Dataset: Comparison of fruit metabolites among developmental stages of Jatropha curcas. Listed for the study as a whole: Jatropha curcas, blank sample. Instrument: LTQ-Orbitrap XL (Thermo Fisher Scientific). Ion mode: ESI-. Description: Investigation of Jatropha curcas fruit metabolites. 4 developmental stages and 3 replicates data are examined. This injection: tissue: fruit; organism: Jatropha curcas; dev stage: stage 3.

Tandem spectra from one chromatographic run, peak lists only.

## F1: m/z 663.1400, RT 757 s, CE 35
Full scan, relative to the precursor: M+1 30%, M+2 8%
331.080=100,332.054=10

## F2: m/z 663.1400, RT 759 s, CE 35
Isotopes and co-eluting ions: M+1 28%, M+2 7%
331.083=100

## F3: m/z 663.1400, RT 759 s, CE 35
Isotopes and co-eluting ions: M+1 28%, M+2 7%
331.037=100

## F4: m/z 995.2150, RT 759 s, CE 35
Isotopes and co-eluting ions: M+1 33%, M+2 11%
959.567=100

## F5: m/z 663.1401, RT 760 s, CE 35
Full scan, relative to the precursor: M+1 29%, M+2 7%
331.070=100

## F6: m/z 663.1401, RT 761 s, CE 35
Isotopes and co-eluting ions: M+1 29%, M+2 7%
331.087=100,332.088=5

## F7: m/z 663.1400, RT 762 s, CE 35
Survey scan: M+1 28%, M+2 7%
331.049=100

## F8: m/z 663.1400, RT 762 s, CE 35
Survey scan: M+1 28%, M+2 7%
331.047=100

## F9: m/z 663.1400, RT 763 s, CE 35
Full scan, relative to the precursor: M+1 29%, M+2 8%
331.040=100

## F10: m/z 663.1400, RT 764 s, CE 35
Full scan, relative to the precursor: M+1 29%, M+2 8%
331.036=100,332.069=5

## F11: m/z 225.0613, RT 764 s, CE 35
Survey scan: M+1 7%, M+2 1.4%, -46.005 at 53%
178.994=100

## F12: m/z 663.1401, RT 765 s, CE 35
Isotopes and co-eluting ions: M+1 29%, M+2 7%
331.065=100

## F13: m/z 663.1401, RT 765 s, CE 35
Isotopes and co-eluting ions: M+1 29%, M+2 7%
331.115=100,332.064=5

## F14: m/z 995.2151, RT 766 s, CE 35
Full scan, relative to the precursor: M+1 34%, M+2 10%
918.532=100

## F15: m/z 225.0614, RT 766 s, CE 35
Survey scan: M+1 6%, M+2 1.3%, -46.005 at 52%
178.987=100

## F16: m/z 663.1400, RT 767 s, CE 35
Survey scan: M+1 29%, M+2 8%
331.058=100

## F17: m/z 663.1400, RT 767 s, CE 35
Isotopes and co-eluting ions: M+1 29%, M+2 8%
331.092=100,332.073=5

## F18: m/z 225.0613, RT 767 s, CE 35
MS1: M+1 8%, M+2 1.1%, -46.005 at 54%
178.938=100

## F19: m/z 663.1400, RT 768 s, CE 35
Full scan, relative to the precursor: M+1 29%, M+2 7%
331.080=100

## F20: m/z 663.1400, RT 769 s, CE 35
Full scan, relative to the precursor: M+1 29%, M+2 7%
331.057=100

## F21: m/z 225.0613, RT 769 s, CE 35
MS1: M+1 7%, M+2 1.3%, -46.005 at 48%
178.969=100

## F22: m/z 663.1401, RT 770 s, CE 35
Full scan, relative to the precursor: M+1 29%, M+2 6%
331.041=100

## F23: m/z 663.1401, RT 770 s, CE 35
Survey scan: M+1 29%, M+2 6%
331.034=100,332.109=24

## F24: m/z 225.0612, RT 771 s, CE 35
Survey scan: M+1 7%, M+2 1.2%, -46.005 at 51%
178.946=100

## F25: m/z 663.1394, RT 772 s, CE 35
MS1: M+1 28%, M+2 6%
331.092=100

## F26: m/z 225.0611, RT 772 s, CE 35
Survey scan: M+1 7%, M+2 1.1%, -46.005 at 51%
178.925=100

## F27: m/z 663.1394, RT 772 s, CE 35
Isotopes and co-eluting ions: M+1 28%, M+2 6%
331.031=100,332.035=90

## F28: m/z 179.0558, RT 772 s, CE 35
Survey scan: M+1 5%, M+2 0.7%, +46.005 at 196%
71.094=5,87.100=12,89.013=65,106.859=11,112.969=21,118.998=44,125.156=6,131.009=17,135.088=6,143.095=88,149.018=11,161.012=100

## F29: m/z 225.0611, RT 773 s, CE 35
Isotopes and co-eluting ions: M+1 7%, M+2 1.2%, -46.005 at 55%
178.995=100

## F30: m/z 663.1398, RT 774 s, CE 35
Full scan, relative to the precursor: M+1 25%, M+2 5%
331.054=100

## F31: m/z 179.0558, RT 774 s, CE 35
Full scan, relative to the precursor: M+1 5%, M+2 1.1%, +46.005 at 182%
87.055=10,88.998=75,101.064=10,106.893=9,113.089=15,118.946=40,125.137=5,131.034=19,135.022=8,143.087=81,149.121=17,159.071=5,161.002=100

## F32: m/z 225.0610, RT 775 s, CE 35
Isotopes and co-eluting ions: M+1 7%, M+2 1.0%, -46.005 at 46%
178.914=100

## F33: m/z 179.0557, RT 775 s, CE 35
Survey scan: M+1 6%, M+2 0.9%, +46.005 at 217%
71.100=8,87.051=10,89.055=90,112.959=20,118.940=43,125.031=7,131.057=26,135.019=9,143.054=97,148.992=17,161.066=100

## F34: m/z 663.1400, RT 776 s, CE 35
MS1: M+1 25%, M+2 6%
331.060=100

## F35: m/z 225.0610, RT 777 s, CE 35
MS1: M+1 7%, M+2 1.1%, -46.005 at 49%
178.930=100

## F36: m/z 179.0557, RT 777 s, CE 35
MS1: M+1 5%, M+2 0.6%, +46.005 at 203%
87.089=15,89.035=93,101.093=9,113.079=22,118.994=53,125.067=7,130.913=31,135.091=7,143.013=87,148.934=18,161.037=100

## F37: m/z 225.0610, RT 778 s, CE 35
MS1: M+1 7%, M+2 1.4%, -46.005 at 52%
178.979=100

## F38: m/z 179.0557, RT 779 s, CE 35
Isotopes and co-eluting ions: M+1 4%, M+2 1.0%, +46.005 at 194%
87.102=24,88.984=74,101.085=9,113.088=21,119.117=40,125.062=6,130.869=20,134.990=17,143.065=75,148.957=12,158.980=5,160.932=100

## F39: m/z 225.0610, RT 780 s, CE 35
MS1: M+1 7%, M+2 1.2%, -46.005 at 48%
179.045=100

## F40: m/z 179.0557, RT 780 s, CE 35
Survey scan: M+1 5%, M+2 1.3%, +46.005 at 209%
71.008=5,87.019=14,89.082=75,101.118=11,107.019=7,113.093=19,118.888=47,125.075=6,131.009=23,135.052=8,142.958=95,149.186=9,160.913=100

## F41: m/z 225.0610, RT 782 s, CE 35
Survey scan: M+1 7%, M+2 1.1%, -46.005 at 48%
178.974=100

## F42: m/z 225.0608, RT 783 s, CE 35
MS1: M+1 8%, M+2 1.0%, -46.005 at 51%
178.960=100

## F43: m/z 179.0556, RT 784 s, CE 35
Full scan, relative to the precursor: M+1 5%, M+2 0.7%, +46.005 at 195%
71.069=6,86.992=11,89.062=86,101.073=13,112.970=19,119.036=50,124.961=8,130.983=26,135.061=19,143.022=90,148.968=9,159.075=8,160.093=5,160.978=100

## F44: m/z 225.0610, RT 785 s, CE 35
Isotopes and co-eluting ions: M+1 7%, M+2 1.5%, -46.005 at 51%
178.916=100

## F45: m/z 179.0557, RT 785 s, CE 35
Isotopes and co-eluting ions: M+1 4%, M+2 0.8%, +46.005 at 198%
71.081=7,87.017=14,88.915=85,106.859=9,113.010=19,118.941=48,125.120=6,130.984=22,135.100=7,143.010=100,149.058=17,160.989=98

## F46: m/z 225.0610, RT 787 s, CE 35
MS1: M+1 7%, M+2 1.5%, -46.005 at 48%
179.019=100

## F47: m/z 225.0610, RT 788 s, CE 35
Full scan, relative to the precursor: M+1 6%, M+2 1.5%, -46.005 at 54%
179.051=100

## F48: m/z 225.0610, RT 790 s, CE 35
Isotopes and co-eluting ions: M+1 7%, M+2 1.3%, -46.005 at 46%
178.939=100

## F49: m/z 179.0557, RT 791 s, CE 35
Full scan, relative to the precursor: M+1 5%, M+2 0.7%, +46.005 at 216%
71.094=4,87.109=15,89.008=88,101.098=10,113.127=22,119.069=45,125.112=6,130.931=22,135.137=7,143.130=93,148.932=15,158.954=4,161.039=100

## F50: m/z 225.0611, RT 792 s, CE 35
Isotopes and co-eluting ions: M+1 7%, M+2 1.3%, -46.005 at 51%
178.959=100

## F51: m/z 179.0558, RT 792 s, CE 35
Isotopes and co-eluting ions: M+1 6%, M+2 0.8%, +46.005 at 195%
71.079=8,87.117=14,88.999=83,101.107=14,113.095=22,118.999=46,125.108=5,131.012=25,135.049=12,143.059=83,149.104=19,161.040=100

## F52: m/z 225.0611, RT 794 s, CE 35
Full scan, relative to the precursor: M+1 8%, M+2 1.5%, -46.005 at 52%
178.971=100

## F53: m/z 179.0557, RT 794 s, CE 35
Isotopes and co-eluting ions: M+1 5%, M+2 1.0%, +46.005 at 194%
70.986=8,87.058=11,89.053=95,101.079=11,106.876=10,113.071=21,118.903=41,125.101=6,130.939=25,135.036=9,143.035=97,148.994=18,161.005=100

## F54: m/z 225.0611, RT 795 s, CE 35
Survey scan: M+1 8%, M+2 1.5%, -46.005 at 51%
178.940=100

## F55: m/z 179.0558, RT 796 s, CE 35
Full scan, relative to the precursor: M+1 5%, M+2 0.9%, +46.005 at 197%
71.032=6,87.057=13,89.005=91,101.127=10,106.845=9,113.103=14,119.040=41,125.060=6,130.998=18,135.012=7,143.094=84,149.031=12,161.038=100

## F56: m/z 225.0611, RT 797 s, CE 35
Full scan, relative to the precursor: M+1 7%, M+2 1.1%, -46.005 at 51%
179.020=100

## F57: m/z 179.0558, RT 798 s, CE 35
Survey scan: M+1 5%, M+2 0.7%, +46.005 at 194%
70.960=5,87.073=12,88.989=91,101.021=15,113.109=19,118.913=44,125.066=5,131.046=24,135.087=13,142.996=86,148.978=7,159.017=5,160.995=100

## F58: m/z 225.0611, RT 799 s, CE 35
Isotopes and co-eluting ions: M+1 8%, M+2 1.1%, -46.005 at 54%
179.015=100

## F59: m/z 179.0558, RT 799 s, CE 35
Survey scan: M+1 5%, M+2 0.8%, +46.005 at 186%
71.106=10,87.057=15,89.081=96,101.111=12,113.046=18,118.961=52,125.112=7,130.966=27,135.070=10,142.983=99,148.976=13,159.066=4,161.035=100

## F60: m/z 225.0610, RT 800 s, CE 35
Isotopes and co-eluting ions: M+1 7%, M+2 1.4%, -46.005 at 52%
178.972=100
